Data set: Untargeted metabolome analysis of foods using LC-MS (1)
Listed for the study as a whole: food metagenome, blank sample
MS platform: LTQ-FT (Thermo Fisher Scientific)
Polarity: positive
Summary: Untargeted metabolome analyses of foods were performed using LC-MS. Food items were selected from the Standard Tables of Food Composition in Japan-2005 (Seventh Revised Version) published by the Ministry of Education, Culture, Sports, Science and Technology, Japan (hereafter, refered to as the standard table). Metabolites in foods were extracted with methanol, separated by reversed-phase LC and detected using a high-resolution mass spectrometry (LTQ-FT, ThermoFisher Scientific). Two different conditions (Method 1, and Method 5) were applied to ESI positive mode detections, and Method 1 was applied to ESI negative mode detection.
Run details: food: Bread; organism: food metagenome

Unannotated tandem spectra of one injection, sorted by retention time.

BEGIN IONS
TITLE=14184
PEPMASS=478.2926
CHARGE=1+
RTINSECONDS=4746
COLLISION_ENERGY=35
339.310 100
338.291 76
337.397 45
462.362 25
461.344 6
184.130 5
END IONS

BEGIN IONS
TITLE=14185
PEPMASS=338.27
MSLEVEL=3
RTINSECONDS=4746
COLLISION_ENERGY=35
264.348 100
246.333 95
161.982 48
109.048 38
132.995 34
176.059 30
263.423 29
160.991 25
134.095 24
320.426 23
147.009 21
175.118 21
122.945 18
148.136 18
149.061 18
245.613 16
110.113 15
104.771 15
END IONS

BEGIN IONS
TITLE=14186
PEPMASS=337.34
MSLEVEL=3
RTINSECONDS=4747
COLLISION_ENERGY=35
146.967 100
123.083 89
245.242 75
161.109 74
263.336 53
163.236 50
135.089 49
149.116 45
174.965 44
189.230 43
121.042 40
178.954 37
177.246 34
301.691 33
235.217 25
213.236 22
98.953 22
108.992 20
END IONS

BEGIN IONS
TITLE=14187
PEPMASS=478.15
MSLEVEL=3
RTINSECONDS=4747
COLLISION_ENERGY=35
337.282 100
460.340 3
END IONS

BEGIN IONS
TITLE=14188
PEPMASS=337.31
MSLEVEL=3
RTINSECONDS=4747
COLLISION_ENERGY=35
263.191 100
245.256 67
146.799 37
120.996 34
135.017 34
136.977 31
125.101 29
109.102 28
163.077 24
289.829 20
203.102 17
214.966 16
149.036 15
123.008 13
227.393 12
150.737 10
133.299 10
159.180 9
END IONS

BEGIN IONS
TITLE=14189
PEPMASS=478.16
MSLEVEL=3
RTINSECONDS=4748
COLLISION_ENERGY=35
337.364 100
460.072 3
END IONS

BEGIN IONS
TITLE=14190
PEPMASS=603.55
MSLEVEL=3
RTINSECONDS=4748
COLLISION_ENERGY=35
265.132 100
243.222 47
319.305 32
246.984 27
263.264 18
267.167 17
248.963 13
339.486 9
529.858 9
175.080 8
341.663 8
592.586 8
213.388 7
585.515 5
187.147 5
401.567 4
END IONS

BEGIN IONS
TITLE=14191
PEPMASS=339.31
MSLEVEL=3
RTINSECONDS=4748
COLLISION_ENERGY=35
265.275 100
247.340 77
191.164 61
246.581 58
123.147 57
119.790 51
222.028 42
162.094 41
135.066 38
245.367 37
149.311 34
161.205 32
177.286 31
153.039 27
167.202 27
121.968 26
130.917 24
175.004 23
END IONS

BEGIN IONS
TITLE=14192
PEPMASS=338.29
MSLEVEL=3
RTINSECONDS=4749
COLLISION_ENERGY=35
264.159 100
246.419 62
175.201 59
176.194 52
110.891 48
137.915 45
109.491 40
120.161 37
120.979 34
148.868 34
150.965 32
135.090 31
182.102 29
118.708 26
163.172 23
245.372 21
107.956 21
134.031 19
END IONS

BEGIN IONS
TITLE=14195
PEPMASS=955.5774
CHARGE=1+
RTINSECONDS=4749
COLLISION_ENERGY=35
478.155 100
337.327 32
END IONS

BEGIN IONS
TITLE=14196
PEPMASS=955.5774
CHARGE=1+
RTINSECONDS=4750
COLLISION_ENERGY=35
478.130 100
479.144 41
337.364 36
338.325 11
460.389 4
END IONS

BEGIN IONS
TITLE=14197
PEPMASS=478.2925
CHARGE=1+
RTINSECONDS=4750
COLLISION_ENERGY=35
339.282 100
338.284 32
337.314 27
462.268 16
184.100 3
END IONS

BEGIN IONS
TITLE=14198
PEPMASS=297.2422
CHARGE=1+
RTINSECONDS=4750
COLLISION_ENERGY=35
279.187 100
261.287 6
END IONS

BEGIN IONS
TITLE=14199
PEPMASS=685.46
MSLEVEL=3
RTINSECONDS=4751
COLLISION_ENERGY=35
626.429 100
502.660 29
264.334 21
378.101 17
421.697 12
672.896 9
447.535 6
641.449 4
END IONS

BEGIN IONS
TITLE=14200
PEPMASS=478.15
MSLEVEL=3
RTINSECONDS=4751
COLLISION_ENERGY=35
337.272 100
460.246 3
END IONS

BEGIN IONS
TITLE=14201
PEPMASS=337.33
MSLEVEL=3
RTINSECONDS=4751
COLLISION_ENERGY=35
245.233 100
263.352 84
163.140 65
175.046 46
319.604 39
161.170 37
167.265 35
134.965 31
109.128 26
118.848 23
189.413 21
96.927 19
147.137 18
282.931 18
121.129 17
267.295 15
149.019 14
277.159 14
END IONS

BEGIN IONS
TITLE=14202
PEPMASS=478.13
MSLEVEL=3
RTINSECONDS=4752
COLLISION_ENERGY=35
337.292 100
460.269 8
END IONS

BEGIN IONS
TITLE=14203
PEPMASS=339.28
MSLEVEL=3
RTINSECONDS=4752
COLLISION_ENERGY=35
265.248 100
163.112 87
264.247 86
133.997 81
263.220 71
137.078 69
191.175 68
247.317 66
165.222 58
151.251 57
161.177 56
245.219 56
167.200 55
321.653 52
162.278 49
122.992 47
149.062 42
146.955 42
END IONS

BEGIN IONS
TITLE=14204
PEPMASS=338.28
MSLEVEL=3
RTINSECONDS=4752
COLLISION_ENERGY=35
264.133 100
163.090 56
147.131 51
109.016 41
163.970 40
246.413 37
111.047 28
160.938 23
146.205 22
123.142 20
171.281 20
189.130 17
116.076 16
121.125 15
124.122 12
308.286 12
176.280 12
149.096 10
END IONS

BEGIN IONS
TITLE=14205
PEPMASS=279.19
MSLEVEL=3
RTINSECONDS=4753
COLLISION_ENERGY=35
261.215 100
243.245 28
151.145 5
215.059 5
161.198 4
209.162 4
205.296 4
187.063 4
179.150 4
173.026 4
95.034 4
233.230 3
191.132 3
END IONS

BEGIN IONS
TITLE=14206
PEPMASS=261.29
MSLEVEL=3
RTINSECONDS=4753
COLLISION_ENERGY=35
243.242 100
187.173 27
215.215 19
135.266 18
149.100 15
159.113 13
120.895 11
133.158 8
161.109 8
122.894 4
144.954 4
173.229 4
END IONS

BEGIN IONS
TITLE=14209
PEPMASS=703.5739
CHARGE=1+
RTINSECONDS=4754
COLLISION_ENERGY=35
685.451 100
686.494 32
626.334 6
521.376 4
END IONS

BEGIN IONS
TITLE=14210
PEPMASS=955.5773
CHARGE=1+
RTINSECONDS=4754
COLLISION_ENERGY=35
478.138 100
337.341 38
479.130 31
338.250 12
END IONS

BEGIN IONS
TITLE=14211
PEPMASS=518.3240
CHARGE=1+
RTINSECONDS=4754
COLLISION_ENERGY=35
500.337 100
184.034 90
END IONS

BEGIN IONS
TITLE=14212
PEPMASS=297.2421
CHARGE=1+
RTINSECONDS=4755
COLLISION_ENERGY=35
279.217 100
261.198 5
END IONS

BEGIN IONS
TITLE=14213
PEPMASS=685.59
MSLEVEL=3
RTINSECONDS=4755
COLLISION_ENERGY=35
626.322 100
502.611 97
649.590 31
264.479 26
208.223 21
670.816 5
418.687 4
END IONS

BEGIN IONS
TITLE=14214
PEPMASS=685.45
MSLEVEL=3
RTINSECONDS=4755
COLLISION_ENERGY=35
626.388 100
411.277 22
264.355 14
502.499 13
236.460 12
503.941 5
END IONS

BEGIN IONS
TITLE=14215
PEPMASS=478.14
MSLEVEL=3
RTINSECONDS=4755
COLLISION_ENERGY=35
337.321 100
END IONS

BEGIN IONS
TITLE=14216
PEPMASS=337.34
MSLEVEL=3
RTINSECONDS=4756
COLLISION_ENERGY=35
245.382 100
193.167 70
151.078 63
108.908 62
161.306 54
175.050 50
177.037 43
137.121 39
132.931 37
203.136 25
263.370 24
222.492 23
104.598 20
149.066 20
111.233 18
227.656 17
122.599 12
146.970 10
END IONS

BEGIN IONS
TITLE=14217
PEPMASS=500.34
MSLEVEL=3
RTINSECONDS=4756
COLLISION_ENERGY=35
441.267 100
317.478 3
END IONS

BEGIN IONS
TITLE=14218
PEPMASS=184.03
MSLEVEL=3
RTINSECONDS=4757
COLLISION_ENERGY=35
86.039 100
124.896 60
166.059 16
60.017 4
END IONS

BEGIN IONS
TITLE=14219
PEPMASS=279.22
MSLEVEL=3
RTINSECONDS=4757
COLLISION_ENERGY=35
261.186 100
243.197 25
193.109 5
165.146 5
209.140 4
137.140 4
187.210 4
191.233 4
173.129 3
195.011 3
161.160 3
123.036 3
223.165 3
159.016 3
END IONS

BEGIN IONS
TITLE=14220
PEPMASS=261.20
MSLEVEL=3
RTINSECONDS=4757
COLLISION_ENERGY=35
243.300 100
233.375 13
205.054 12
173.190 10
159.070 9
174.996 8
147.074 8
217.073 8
161.048 6
201.318 5
105.045 4
165.018 4
187.113 4
215.263 4
169.073 3
END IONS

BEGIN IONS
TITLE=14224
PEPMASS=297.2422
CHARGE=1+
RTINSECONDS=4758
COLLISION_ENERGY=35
279.215 100
261.331 5
END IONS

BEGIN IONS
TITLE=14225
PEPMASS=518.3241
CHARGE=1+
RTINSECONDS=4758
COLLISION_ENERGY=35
500.372 100
184.011 89
END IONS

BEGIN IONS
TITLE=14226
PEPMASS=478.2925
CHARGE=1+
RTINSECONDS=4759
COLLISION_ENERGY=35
339.314 100
338.295 69
337.287 31
462.307 18
461.323 5
184.094 5
END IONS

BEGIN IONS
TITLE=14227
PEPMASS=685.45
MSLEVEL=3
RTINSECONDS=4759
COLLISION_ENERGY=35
502.434 100
626.405 66
264.365 58
480.201 25
425.629 16
279.350 12
END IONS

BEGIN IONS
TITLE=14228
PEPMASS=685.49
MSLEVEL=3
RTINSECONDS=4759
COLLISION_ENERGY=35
626.315 100
502.642 94
252.038 9
429.358 7
278.242 7
264.359 6
539.396 6
END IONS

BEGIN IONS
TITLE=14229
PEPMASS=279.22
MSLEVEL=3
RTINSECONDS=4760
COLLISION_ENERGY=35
261.226 100
243.253 27
223.195 6
193.172 5
123.012 5
233.274 4
187.187 4
151.140 4
221.305 4
209.210 4
173.124 4
159.098 3
136.991 3
94.994 3
179.158 3
END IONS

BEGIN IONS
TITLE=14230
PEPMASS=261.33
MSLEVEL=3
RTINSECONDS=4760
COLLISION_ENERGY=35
243.176 100
159.117 7
164.816 6
187.414 6
135.127 6
233.088 5
133.199 4
205.191 4
215.182 3
217.353 3
131.150 3
137.196 3
END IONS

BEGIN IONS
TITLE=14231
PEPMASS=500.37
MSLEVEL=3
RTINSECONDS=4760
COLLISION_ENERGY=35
441.341 100
261.101 7
281.193 4
END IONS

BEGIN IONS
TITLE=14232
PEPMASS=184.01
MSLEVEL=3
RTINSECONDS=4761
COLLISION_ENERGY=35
85.948 100
124.946 36
59.800 11
165.866 5
END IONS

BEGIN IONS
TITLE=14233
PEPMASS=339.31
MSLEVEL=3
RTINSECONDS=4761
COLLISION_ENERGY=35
265.209 100
247.139 74
162.325 43
161.211 38
176.266 37
135.034 34
264.252 33
136.989 32
122.056 30
134.248 28
121.090 28
190.187 23
148.039 23
163.323 22
112.010 22
138.059 21
178.067 17
263.290 17
END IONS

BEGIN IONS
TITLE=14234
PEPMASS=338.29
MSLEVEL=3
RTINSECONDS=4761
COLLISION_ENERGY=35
246.337 100
121.059 64
123.054 60
264.225 55
108.843 46
134.072 44
104.982 42
108.104 41
180.349 37
137.165 37
162.253 27
176.746 22
193.784 22
144.021 21
204.381 20
207.220 19
147.194 19
166.161 19
END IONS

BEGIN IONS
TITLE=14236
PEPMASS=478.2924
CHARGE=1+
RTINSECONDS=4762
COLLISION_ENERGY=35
337.308 100
460.219 5
END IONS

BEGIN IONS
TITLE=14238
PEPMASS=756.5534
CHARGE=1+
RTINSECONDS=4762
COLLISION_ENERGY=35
500.460 100
726.873 92
478.379 52
520.680 49
685.143 42
274.267 34
650.640 30
239.141 29
614.380 28
501.583 27
385.094 22
721.294 22
573.650 19
744.062 17
738.238 16
372.978 15
496.359 15
337.392 14
END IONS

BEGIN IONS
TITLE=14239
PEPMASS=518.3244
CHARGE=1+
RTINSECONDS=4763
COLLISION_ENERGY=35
500.361 100
183.960 89
END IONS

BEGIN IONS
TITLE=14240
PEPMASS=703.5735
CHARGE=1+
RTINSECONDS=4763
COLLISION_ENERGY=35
686.492 100
687.587 70
564.445 7
643.925 6
467.502 5
368.951 5
240.732 4
590.277 3
END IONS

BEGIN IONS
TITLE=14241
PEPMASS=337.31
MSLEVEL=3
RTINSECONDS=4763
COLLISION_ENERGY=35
263.273 100
245.260 46
161.141 41
163.144 41
147.101 40
175.089 34
133.017 25
189.080 24
108.957 23
135.150 21
149.115 19
136.966 18
121.110 17
123.048 17
104.993 16
106.984 16
203.236 13
319.353 12
END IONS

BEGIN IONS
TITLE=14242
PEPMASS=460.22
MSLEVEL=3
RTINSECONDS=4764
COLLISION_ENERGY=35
263.228 100
417.055 80
245.310 33
306.396 25
167.152 11
163.224 10
279.147 9
154.968 6
277.023 5
350.117 4
END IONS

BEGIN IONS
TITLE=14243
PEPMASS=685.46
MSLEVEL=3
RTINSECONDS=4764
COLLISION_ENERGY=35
626.476 100
502.654 29
539.239 22
501.857 20
264.312 14
395.643 4
END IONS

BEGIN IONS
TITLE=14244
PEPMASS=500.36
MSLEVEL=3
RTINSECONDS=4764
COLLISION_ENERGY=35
441.368 100
162.874 4
210.958 4
END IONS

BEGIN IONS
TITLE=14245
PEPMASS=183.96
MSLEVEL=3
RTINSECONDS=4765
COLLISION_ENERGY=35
86.019 100
124.960 41
166.216 30
71.124 21
104.198 10
59.017 5
60.230 4
END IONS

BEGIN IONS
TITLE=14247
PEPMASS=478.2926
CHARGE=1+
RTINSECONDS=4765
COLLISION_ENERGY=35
337.271 100
460.298 5
END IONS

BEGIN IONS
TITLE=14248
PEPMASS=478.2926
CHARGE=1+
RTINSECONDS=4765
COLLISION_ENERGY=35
338.265 100
337.299 68
461.283 5
460.153 4
END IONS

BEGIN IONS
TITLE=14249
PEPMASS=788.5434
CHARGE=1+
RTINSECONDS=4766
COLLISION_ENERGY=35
603.515 100
END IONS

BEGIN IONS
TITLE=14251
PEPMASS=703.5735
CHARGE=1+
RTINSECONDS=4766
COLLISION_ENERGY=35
686.546 100
687.577 98
561.839 13
688.768 8
628.348 7
543.497 6
422.403 6
210.046 6
532.798 5
627.351 4
425.352 3
409.380 3
END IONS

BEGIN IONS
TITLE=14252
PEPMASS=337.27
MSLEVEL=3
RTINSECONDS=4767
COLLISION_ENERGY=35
263.291 100
245.197 74
174.985 51
161.099 47
189.168 38
163.076 31
133.018 30
147.099 27
135.024 26
137.003 25
123.048 24
120.979 24
148.955 22
108.969 21
165.056 18
119.067 17
319.299 16
177.204 15
END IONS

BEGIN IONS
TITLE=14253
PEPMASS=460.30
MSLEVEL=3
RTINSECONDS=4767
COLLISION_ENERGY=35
263.301 100
417.128 72
245.397 60
210.331 32
306.127 30
155.053 27
301.490 18
435.813 15
288.437 13
372.312 12
389.381 10
442.459 9
324.438 9
292.981 8
END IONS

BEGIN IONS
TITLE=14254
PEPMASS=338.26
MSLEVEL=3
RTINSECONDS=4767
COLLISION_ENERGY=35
264.333 100
246.258 29
190.167 26
164.220 23
110.043 22
135.115 20
175.182 19
109.095 19
162.193 18
122.996 18
176.088 17
148.046 17
163.140 17
147.054 16
120.877 16
320.289 16
245.372 15
161.237 15
END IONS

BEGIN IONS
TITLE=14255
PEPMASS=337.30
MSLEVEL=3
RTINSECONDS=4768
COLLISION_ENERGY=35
263.155 100
123.071 58
245.172 48
120.943 44
149.006 41
163.159 38
161.188 37
146.992 32
175.294 26
108.966 26
319.369 26
104.832 25
133.126 23
189.225 23
235.188 20
168.955 18
177.073 18
135.053 16
END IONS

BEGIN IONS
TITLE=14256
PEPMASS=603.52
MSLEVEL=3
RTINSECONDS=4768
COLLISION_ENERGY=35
319.373 100
529.659 94
265.169 93
341.296 83
263.241 62
245.124 42
305.272 24
321.583 23
201.194 22
547.784 21
301.383 20
217.123 19
393.132 16
247.482 16
189.152 15
266.374 14
323.285 13
267.041 13
END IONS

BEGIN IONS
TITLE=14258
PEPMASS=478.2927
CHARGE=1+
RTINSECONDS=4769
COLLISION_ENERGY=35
337.253 100
460.332 6
END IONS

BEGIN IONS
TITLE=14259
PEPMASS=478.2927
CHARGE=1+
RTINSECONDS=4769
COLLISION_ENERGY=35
338.302 100
337.298 33
461.365 7
END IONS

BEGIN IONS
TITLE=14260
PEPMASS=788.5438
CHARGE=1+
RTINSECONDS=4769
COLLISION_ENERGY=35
603.521 100
END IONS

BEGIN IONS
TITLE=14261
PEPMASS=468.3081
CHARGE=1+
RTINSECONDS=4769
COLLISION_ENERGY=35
450.369 100
183.996 13
END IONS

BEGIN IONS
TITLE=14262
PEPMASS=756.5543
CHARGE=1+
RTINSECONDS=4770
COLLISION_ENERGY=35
732.908 100
614.575 96
638.899 86
359.284 73
496.230 64
481.564 51
630.029 45
226.897 42
570.860 39
518.835 38
310.759 38
438.255 38
518.059 33
269.301 33
471.678 28
510.409 24
615.584 23
502.497 20
END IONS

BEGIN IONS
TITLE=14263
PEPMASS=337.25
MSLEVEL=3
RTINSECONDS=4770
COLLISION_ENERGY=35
263.287 100
245.301 66
161.083 65
175.095 57
146.996 52
121.050 48
163.026 47
135.064 40
133.056 37
109.030 36
149.085 34
137.022 33
123.018 31
189.242 28
151.035 25
118.962 23
107.019 22
179.078 19
END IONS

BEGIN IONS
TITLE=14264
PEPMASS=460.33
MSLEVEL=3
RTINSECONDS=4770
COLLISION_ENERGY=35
306.498 100
417.198 82
263.032 52
442.330 40
245.485 34
277.234 22
266.995 20
154.944 19
150.551 9
204.837 9
404.408 8
322.866 7
402.398 6
320.966 4
443.443 3
END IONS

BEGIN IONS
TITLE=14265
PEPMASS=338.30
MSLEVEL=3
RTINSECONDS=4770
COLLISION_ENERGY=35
264.253 100
246.292 41
162.169 27
176.059 26
164.015 21
135.083 19
120.075 19
107.125 17
135.930 16
110.012 16
320.480 14
160.961 14
162.901 14
123.140 14
175.198 13
109.062 13
149.032 12
148.056 12
END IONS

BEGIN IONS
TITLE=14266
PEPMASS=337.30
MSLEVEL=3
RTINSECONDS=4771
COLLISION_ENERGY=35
146.981 100
162.902 63
263.305 62
121.105 54
175.184 53
189.138 53
167.130 35
221.147 35
235.145 32
149.111 32
129.106 31
151.238 31
105.140 30
153.161 29
177.220 27
109.120 26
161.141 24
107.037 23
END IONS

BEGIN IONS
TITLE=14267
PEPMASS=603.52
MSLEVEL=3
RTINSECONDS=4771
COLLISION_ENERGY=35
265.183 100
529.394 93
319.349 71
321.693 48
267.058 31
245.403 27
176.989 27
341.381 24
263.305 23
188.981 20
564.484 18
339.565 17
175.162 17
201.393 17
317.452 13
285.338 13
421.183 11
178.982 9
END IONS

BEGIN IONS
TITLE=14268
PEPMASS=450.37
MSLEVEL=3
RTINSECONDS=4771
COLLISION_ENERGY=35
391.264 100
255.381 5
END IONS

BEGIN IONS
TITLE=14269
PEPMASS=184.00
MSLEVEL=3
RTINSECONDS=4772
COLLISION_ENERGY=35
85.959 100
124.974 60
165.976 13
104.148 6
END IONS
